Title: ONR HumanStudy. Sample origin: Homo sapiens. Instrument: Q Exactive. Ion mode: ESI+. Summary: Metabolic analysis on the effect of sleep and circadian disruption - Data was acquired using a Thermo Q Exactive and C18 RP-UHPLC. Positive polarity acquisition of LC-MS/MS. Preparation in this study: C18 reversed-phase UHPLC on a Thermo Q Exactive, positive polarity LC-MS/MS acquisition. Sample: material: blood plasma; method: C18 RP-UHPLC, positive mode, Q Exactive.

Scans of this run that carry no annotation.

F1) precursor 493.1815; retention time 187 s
- Main peaks, > 15 %: 334.1278, 162.0549, 134.0612, 162.0934, 190.0879
- Other peaks, ≤ 15 %: 148.0770, 335.1357, 128.0353, 216.1042, 136.0768

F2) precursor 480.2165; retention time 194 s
- Main peaks, > 15 %: 452.2173, 480.2136, 453.2311, 392.2025
- Other peaks, ≤ 15 %: 184.0755, 196.8373, 379.0599, 62.9421, 54.0358

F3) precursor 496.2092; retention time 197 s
- Main peaks, > 15 %: 303.1323, 285.1230, 243.1123, 301.1215, 255.1165, 166.0879, 304.1384
- Other peaks, ≤ 15 %: 228.0920, 90.9875, 134.0713

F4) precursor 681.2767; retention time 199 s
- Main peaks, > 15 %: 299.1371, 205.0977, 429.1646, 190.0885, 649.2650, 300.1479, 514.1931, 188.0729, 255.1164, 152.0719

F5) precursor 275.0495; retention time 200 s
- Main peaks, > 15 %: 144.0444, 132.0113
- Other peaks, ≤ 15 %: 211.9272, 229.9346, 145.0497, 99.9878, 235.1338, 252.9546, 275.0511, 157.0507

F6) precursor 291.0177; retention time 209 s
- Main peaks, > 15 %: 133.0648, 160.0602, 268.0020, 132.0672, 55.9348, 194.0027
- Other peaks, ≤ 15 %: 286.0128, 210.0006, 183.0112, 224.0164

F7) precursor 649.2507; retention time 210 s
- Main peaks, > 15 %: 325.1174, 326.1220, 281.1276, 299.1390
- Other peaks, ≤ 15 %: 266.1078, 514.1932, 255.1160, 327.1338, 264.2720, 282.1368

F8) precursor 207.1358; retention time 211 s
- Main peaks, > 15 %: 84.9597, 143.9968, 102.9701, 125.9862
- Other peaks, ≤ 15 %: 120.9808, 162.0071, 207.1354, 203.9381

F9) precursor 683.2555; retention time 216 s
- Main peaks, > 15 %: 315.1012, 190.0863, 333.1433, 317.1117, 172.0752, 148.0757, 188.0708, 461.1539, 511.1992, 299.1065

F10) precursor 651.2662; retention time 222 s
- Main peaks, > 15 %: 299.1375, 142.9385, 301.1170, 427.1512, 255.1163, 190.0889, 264.2719, 285.1265, 299.1075
- Other peaks, ≤ 15 %: 333.1495

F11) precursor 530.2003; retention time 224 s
- Main peaks, > 15 %: 443.1407, 172.9426, 425.1299, 190.9532, 195.9587, 444.1438, 213.9691
- Other peaks, ≤ 15 %: 407.1191, 345.1729, 426.1330

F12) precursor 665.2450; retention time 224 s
- Main peaks, > 15 %: 315.1010, 315.1380, 188.0706, 233.0915, 205.0968, 333.1073, 443.1458, 316.1418, 316.1043, 269.0959

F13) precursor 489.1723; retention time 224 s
- Main peaks, > 15 %: 443.1409, 425.1296, 444.1435, 172.9427, 190.9532, 407.1285
- Other peaks, ≤ 15 %: 426.1407, 327.1666, 363.1851, 213.9709

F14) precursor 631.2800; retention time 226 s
- Main peaks, > 15 %: 299.1380, 300.1413
- Other peaks, ≤ 15 %: 385.3084, 351.1398, 425.1792, 299.1064, 349.2920, 403.3262

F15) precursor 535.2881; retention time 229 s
- Main peaks, > 15 %: 359.2550, 360.2581
- Other peaks, ≤ 15 %: 535.2857, 199.0237, 195.9611, 172.9442, 89.0603

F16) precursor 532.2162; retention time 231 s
- Main peaks, > 15 %: 172.9426, 195.9586, 190.9533, 213.9691, 445.1567, 154.9322, 427.1469, 486.1836
- Other peaks, ≤ 15 %: 446.1598, 347.1958

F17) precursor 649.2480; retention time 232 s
- Main peaks, > 15 %: 299.1379, 264.2677, 300.1465
- Other peaks, ≤ 15 %: 255.1160, 472.3116, 427.1574, 283.1103, 262.2561, 301.1210, 315.1013

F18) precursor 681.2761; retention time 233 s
- Main peaks, > 15 %: 299.1377, 429.1736, 152.0706, 300.1419
- Other peaks, ≤ 15 %: 315.1021, 411.1605, 430.1754, 84.0814, 301.1541, 86.0969

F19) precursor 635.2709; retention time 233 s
- Main peaks, > 15 %: 300.1411, 299.1375, 429.1671, 430.1766, 207.1165, 264.2719, 301.1503, 411.1625, 164.0955
- Other peaks, ≤ 15 %: 286.1326

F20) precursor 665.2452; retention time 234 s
- Main peaks, > 15 %: 315.1010, 188.0706, 315.1379, 511.1978, 233.0915, 443.1448, 172.0754, 529.2075, 229.0967, 333.1136

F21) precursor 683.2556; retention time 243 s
- Main peaks, > 15 %: 315.1013, 511.1975, 317.1181, 188.0707, 172.0754, 315.1365, 333.1439, 529.2092, 215.0818, 300.1404

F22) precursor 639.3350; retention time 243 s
- Main peaks, > 15 %: 253.1946, 271.2050, 254.1988, 447.2383
- Other peaks, ≤ 15 %: 272.2125, 427.2898, 173.1340, 99.0447, 409.2793, 147.1183

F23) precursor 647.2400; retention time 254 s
- Main peaks, > 15 %: 299.1433, 315.1378, 264.2677, 315.1010, 262.2563, 188.0729
- Other peaks, ≤ 15 %: 301.1217, 233.0941, 316.1408, 299.1073

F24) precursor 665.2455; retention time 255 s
- Main peaks, > 15 %: 315.1014, 315.1381, 233.0917, 188.0708, 333.1074, 205.0971, 316.1053, 511.1991, 316.1416, 529.2077

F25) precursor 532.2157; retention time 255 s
- Main peaks, > 15 %: 172.9428, 195.9589, 190.9533, 213.9693, 427.1544, 445.1651, 184.0763, 154.9336
- Other peaks, ≤ 15 %: 347.1934, 486.1934

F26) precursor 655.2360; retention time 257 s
- Main peaks, > 15 %: 451.1467, 357.1053, 405.1417, 321.1199, 450.1379, 449.1303, 452.1513, 322.1272, 277.1294, 229.0944

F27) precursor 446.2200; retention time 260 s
- Main peaks, > 15 %: 133.0648, 119.0854
- Other peaks, ≤ 15 %: 147.0652, 69.0337, 129.0546, 134.0682, 135.0806, 111.0441, 120.0902, 81.0342

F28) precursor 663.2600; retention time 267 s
- Main peaks, > 15 %: 299.1382, 315.1382, 315.1013, 300.1472
- Other peaks, ≤ 15 %: 188.0732, 513.2189, 241.0999, 255.1147, 184.0761, 441.1700

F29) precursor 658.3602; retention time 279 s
- Main peaks, > 15 %: 110.0601, 448.3209, 464.3155, 337.2515, 339.2751, 465.3291, 355.2700
- Other peaks, ≤ 15 %: 446.3091, 338.2584, 192.1042

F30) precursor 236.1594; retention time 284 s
- Main peaks, > 15 %: 190.1590, 213.9226, 121.0886, 191.1626
- Other peaks, ≤ 15 %: 134.0964, 55.9348, 201.9224, 183.9119, 231.9328, 122.0979

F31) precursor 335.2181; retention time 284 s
- Main peaks, > 15 %: 317.2135, 67.0551, 81.0704, 95.0865, 247.2056, 93.0705, 69.0454, 275.1624, 123.1174, 133.1016

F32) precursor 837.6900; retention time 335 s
- Main peaks, > 15 %: 184.0732, 86.0963, 146.9817
- Other peaks, ≤ 15 %: 654.6189, 778.6098, 655.6221, 87.0996, 124.9998, 71.0731, 779.6107

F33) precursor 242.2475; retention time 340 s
- Main peaks, > 15 %: 242.2511, 57.0703, 69.0701
- Other peaks, ≤ 15 %: 83.0855, 84.0808, 97.1011, 71.0857, 70.0654, 55.0546, 81.0699

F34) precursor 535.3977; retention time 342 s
- Main peaks, > 15 %: 255.1561
- Other peaks, ≤ 15 %: 256.1593, 535.3973, 339.2499

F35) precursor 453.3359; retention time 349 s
- Main peaks, > 15 %: 187.0365, 453.3339
- Other peaks, ≤ 15 %: 188.0417, 57.0705, 109.1021, 95.0860

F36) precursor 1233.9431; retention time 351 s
- Main peaks, > 15 %: 639.4561, 359.2164, 361.2317, 640.4600, 617.4731
- Other peaks, ≤ 15 %: 146.9818, 360.2198, 362.2363, 641.4672, 618.4799

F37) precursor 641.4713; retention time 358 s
- Main peaks, > 15 %: 361.2323, 362.2357, 641.4726
- Other peaks, ≤ 15 %: 325.2109

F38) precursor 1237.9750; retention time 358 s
- Main peaks, > 15 %: 361.2323, 641.4724, 362.2357
- Other peaks, ≤ 15 %: 642.4746, 619.4901, 339.2500, 325.2101

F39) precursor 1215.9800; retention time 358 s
- Main peaks, > 15 %: 619.4911, 339.2504, 620.4952, 361.2319, 340.2539
- Other peaks, ≤ 15 %: 641.4721, 621.5084

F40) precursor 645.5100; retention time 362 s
- Main peaks, > 15 %: 645.5099, 337.2417, 367.2869
- Other peaks, ≤ 15 %: 184.0759, 116.0758, 434.1417, 162.2106, 185.0850

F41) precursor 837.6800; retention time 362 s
- Main peaks, > 15 %: 184.0735, 86.0964, 146.9817
- Other peaks, ≤ 15 %: 654.6157, 125.0013, 185.0793

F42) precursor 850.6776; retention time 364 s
- Main peaks, > 15 %: 184.0735, 86.0965
- Other peaks, ≤ 15 %: 146.9820, 185.0790, 125.0015

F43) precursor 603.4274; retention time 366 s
- Main peaks, > 15 %: 324.2028, 267.1326, 77.9689, 325.2067, 116.9924, 103.9845, 131.0098, 268.1403
- Other peaks, ≤ 15 %: 323.1963, 213.0892

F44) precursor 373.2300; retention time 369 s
- Main peaks, > 15 %: 90.9765, 327.2252
- Other peaks, ≤ 15 %: 328.2349, 223.9985, 352.9356, 284.8642

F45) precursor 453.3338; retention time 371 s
- Main peaks, > 15 %: 187.0365, 453.3333
- Other peaks, ≤ 15 %: 188.0430, 187.0130

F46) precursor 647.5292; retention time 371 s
- Main peaks, > 15 %: 647.5264, 367.2805, 264.2682, 339.2550
- Other peaks, ≤ 15 %: 368.2888, 262.2560, 60.0365, 57.0704

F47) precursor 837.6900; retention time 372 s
- Main peaks, > 15 %: 184.0733, 86.0963, 146.9817
- Other peaks, ≤ 15 %: 654.6229, 185.0788, 778.6227, 125.0009

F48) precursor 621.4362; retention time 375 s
- Main peaks, > 15 %: 343.2217, 341.2061, 344.2240
- Other peaks, ≤ 15 %: 264.2693, 62.9825, 339.2527, 342.2148

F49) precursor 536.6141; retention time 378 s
- Main peaks, > 15 %: 497.2792, 536.6132
- Other peaks, ≤ 15 %: 282.2827, 264.2674, 441.2160, 497.2095

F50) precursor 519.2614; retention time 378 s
- Main peaks, > 15 %: 519.2612, 363.1717
- Other peaks, ≤ 15 %: 307.1082, 251.0460, 419.2341, 264.2673, 364.1765, 57.0706, 308.1174, 252.0538

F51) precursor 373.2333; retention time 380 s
- Main peaks, > 15 %: 90.9764, 327.2269, 373.2379
- Other peaks, ≤ 15 %: 328.2348, 357.0307, 91.8836

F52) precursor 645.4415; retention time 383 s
- Main peaks, > 15 %: 341.2054, 373.2386, 342.2116
- Other peaks, ≤ 15 %: 327.2304, 603.4426, 605.4592, 627.0215, 90.9773, 334.8356, 162.8308

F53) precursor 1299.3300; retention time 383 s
- Main peaks, > 15 %: 91.0573, 299.0614, 357.0673, 355.0690, 73.0470, 285.0134, 356.0760, 301.0645, 300.0664, 361.0332

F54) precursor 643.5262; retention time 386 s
- Main peaks, > 15 %: 643.5245, 373.2386
- Other peaks, ≤ 15 %: 90.9767, 327.2300, 341.2092, 603.4431, 117.0923, 604.4446, 629.7589, 88.9775

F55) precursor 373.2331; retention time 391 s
- Main peaks, > 15 %: 90.9765, 327.2270, 328.2339
- Other peaks, ≤ 15 %: 52.0135

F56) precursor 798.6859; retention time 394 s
- Main peaks, > 15 %: 264.2680, 184.0733, 265.2715
- Other peaks, ≤ 15 %: 282.2783, 252.2683, 250.2524, 86.0965, 185.0772, 264.2412, 146.9835

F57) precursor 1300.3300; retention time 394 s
- Main peaks, > 15 %: 91.0573, 361.0263, 357.0732, 167.0573, 285.0138, 299.0646, 301.0631, 73.0476, 287.0113
- Other peaks, ≤ 15 %: 359.0315

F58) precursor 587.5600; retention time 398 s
- Main peaks, > 15 %: 59.0498, 315.1947, 90.9769, 345.2502, 148.9828, 57.0341, 307.0240

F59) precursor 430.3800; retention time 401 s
- Main peaks, > 15 %: 165.0909, 430.3799, 164.0831, 90.9765
- Other peaks, ≤ 15 %: 166.0942, 158.9639, 226.9511, 205.1223, 57.0703, 163.1116

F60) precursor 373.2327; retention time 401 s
- Main peaks, > 15 %: 90.9765, 327.2263, 373.2361, 328.2350
- Other peaks, ≤ 15 %: 332.2212, 117.1052, 247.9909

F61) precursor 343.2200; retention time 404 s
- Main peaks, > 15 %: 343.2222, 90.9773, 299.1993
- Other peaks, ≤ 15 %: 87.0445, 133.0868, 318.0364, 107.9676, 82.9035, 185.7850

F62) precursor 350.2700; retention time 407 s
- Main peaks, > 15 %: 304.2605, 350.2666
- Other peaks, ≤ 15 %: 305.2696, 90.9771, 311.1264, 51.9932

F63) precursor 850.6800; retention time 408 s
- Main peaks, > 15 %: 184.0733, 146.9817, 86.0964
- Other peaks, ≤ 15 %: 124.9998, 669.4991, 850.6876, 185.0788, 184.0504

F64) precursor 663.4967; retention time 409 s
- Main peaks, > 15 %: 663.4945
- Other peaks, ≤ 15 %: 337.2766, 81.0704, 67.0548, 576.4427, 119.0865, 95.0859, 73.0286, 486.5263, 600.7603

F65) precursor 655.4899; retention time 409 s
- Main peaks, > 15 %: 655.4899, 317.2079, 616.5629
- Other peaks, ≤ 15 %: 318.2167, 111.1175, 339.2944, 95.0858, 319.2209, 223.2852, 478.5667

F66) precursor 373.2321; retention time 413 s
- Main peaks, > 15 %: 90.9765, 327.2264, 328.2352
- Other peaks, ≤ 15 %: 373.2375, 331.2278, 210.9363

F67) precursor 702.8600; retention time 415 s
- Main peaks, > 15 %: 226.9512, 90.9765, 158.9639, 184.0732
- Other peaks, ≤ 15 %: 294.9416, 362.9310, 226.9306

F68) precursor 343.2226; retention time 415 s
- Main peaks, > 15 %: 343.2217, 90.9771
- Other peaks, ≤ 15 %: 107.9674, 299.1984, 113.0601, 89.0601, 341.7056, 245.8596, 64.0733, 99.1031

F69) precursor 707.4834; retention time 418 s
- Main peaks, > 15 %: 639.4955, 640.4960, 90.9774, 73.0291
- Other peaks, ≤ 15 %: 387.4272, 418.1606, 329.7182, 128.9552, 559.8423, 88.8879

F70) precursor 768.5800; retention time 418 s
- Main peaks, > 15 %: 184.0734, 146.9819, 86.0964
- Other peaks, ≤ 15 %: 226.9513, 158.9663, 90.9774, 57.0707, 69.0707

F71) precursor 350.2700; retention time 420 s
- Main peaks, > 15 %: 350.2664, 304.2601
- Other peaks, ≤ 15 %: 305.2671, 311.1265, 282.1879, 78.0156, 73.8882

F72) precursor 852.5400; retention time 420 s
- Main peaks, > 15 %: 184.0733, 146.9816, 86.0965
- Other peaks, ≤ 15 %: 95.0859, 364.9768, 81.0701, 67.0548, 72.0038

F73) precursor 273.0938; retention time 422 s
- Main peaks, > 15 %: 273.0937
- Other peaks, ≤ 15 %: 150.1041, 118.9724, 90.9771, 256.2675, 87.0444, 203.1468, 81.9644, 258.8950, 166.9230

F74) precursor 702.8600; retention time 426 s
- Main peaks, > 15 %: 226.9513, 90.9765, 158.9639, 184.0735
- Other peaks, ≤ 15 %: 294.9426, 362.9338, 226.9307

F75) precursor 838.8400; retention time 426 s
- Main peaks, > 15 %: 184.0734, 226.9511, 158.9638, 86.0972, 90.9765
- Other peaks, ≤ 15 %: 146.9836, 125.0014, 362.9311, 185.0788

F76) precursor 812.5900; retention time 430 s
- Main peaks, > 15 %: 184.0733, 264.2679
- Other peaks, ≤ 15 %: 86.0964, 265.2712, 185.0768, 146.9818, 124.9997

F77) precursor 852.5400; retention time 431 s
- Main peaks, > 15 %: 184.0733, 146.9818, 86.0964
- Other peaks, ≤ 15 %: 186.0808, 669.4988, 673.4412, 67.0550, 334.8194, 125.0005, 638.0845

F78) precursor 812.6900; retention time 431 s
- Main peaks, > 15 %: 184.0734, 264.2679
- Other peaks, ≤ 15 %: 86.0964, 265.2713, 124.9999, 185.0770, 282.2783, 252.2677

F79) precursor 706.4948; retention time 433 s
- Main peaks, > 15 %: 495.2660, 439.2031, 551.3287, 607.3903, 383.1403, 496.2696, 663.4524, 57.0703, 440.2069, 608.3933

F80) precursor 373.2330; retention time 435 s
- Main peaks, > 15 %: 90.9766, 327.2265, 373.2384, 328.2358
- Other peaks, ≤ 15 %: 294.0742

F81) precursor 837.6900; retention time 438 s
- Main peaks, > 15 %: 184.0732, 226.9512, 146.9817, 86.0964, 158.9636, 90.9764
- Other peaks, ≤ 15 %: 362.9313, 125.0007, 654.6183, 185.0787

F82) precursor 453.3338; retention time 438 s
- Main peaks, > 15 %: 187.0366, 453.3343
- Other peaks, ≤ 15 %: 90.9773, 188.0417, 413.2693, 89.0605, 351.1080, 340.2390, 57.0707, 117.1112

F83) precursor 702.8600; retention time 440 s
- Main peaks, > 15 %: 226.9512, 158.9639, 90.9765, 184.0733
- Other peaks, ≤ 15 %: 362.9268, 294.9427, 125.0014, 86.0972

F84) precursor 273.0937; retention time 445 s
- Main peaks, > 15 %: 273.0937
- Other peaks, ≤ 15 %: 150.1039, 87.0444, 97.0656, 233.0794, 90.9773, 210.7503, 237.1389, 68.0882, 75.0006

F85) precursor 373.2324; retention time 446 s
- Main peaks, > 15 %: 90.9766, 327.2267, 328.2355
- Other peaks, ≤ 15 %: 366.9561, 85.0404

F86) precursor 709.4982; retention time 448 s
- Main peaks, > 15 %: 641.5115, 642.5143, 90.9774
- Other peaks, ≤ 15 %: 643.5240, 659.4523

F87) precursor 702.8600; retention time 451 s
- Main peaks, > 15 %: 226.9513, 90.9765, 158.9638, 184.0734
- Other peaks, ≤ 15 %: 294.9428, 226.9311, 362.9312, 227.9583

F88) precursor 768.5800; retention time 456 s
- Main peaks, > 15 %: 184.0735, 86.0965, 146.9826
- Other peaks, ≤ 15 %: 226.9553, 90.9776, 158.9657, 125.0011, 97.1020, 57.0706, 83.0861

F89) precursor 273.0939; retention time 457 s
- Main peaks, > 15 %: 273.0938
- Other peaks, ≤ 15 %: 150.1041, 87.0442, 88.0762, 124.9356

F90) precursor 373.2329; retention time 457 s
- Main peaks, > 15 %: 90.9765, 327.2258, 373.2361
- Other peaks, ≤ 15 %: 328.2347, 118.0517, 146.9689, 100.8978, 111.9080, 56.0632

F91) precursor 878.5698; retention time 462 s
- Main peaks, > 15 %: 184.0733, 86.0964
- Other peaks, ≤ 15 %: 146.9817, 185.0769, 124.9999, 603.5334
